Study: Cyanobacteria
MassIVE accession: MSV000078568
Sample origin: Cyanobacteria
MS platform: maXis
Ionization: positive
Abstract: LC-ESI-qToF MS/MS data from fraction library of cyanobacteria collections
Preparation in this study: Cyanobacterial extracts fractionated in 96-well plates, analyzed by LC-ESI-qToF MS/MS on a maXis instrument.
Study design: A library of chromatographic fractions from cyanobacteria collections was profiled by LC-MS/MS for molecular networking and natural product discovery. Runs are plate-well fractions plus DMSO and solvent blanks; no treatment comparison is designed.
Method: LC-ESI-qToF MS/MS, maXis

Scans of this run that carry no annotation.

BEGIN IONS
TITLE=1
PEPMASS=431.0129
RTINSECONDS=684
172.110 10
184.893 8
226.951 100
228.950 8
294.953 8
296.973 8
320.878 8
362.932 20
429.162 8
429.371 10
END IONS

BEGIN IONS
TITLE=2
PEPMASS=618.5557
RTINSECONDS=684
142.937 16
365.166 12
396.230 10
540.314 10
544.370 9
599.450 10
603.426 13
615.599 11
616.398 100
616.563 21
END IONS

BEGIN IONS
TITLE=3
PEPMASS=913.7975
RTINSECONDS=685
565.380 19
579.399 12
580.403 21
607.398 12
659.516 20
773.708 18
774.709 28
775.707 12
911.822 11
913.807 100
END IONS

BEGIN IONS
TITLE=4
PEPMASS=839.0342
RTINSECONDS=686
227.003 6
321.257 5
497.429 15
498.431 5
517.398 4
773.704 100
774.708 49
775.709 12
795.691 12
835.813 5
END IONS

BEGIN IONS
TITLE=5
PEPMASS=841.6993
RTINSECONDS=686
497.549 15
498.555 4
517.525 7
518.530 3
773.890 100
774.892 45
775.900 14
776.895 4
795.878 8
796.888 3
END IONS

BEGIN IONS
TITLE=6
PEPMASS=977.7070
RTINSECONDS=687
159.042 20
227.059 13
497.553 14
773.893 100
774.892 40
795.882 25
914.019 14
931.916 21
932.920 13
974.126 14
END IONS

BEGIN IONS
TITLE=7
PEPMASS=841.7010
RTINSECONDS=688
497.546 21
498.555 6
517.525 5
518.533 3
773.890 100
774.894 48
775.896 13
776.913 3
795.883 4
796.886 3
END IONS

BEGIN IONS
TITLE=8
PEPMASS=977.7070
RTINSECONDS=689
159.037 18
227.060 50
497.546 14
773.890 100
774.893 71
775.891 12
914.038 27
931.920 36
975.136 14
976.187 13
END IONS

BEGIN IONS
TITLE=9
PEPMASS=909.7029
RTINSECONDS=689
227.059 5
497.552 11
517.530 6
522.843 5
567.160 5
658.677 6
659.680 5
773.890 100
774.895 39
775.897 15
END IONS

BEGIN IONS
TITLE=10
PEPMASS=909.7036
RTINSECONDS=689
227.056 11
363.099 5
377.451 5
497.549 16
498.551 7
567.165 8
773.890 100
774.892 44
775.895 11
776.886 6
END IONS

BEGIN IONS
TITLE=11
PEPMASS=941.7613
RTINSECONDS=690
295.081 44
499.447 41
557.488 43
629.543 41
630.553 43
644.570 80
773.886 82
774.887 100
775.916 44
940.034 56
END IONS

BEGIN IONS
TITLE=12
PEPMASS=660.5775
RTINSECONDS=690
122.121 59
161.184 51
396.404 97
406.393 58
437.394 54
438.431 60
629.213 51
634.547 57
658.732 100
658.911 49
END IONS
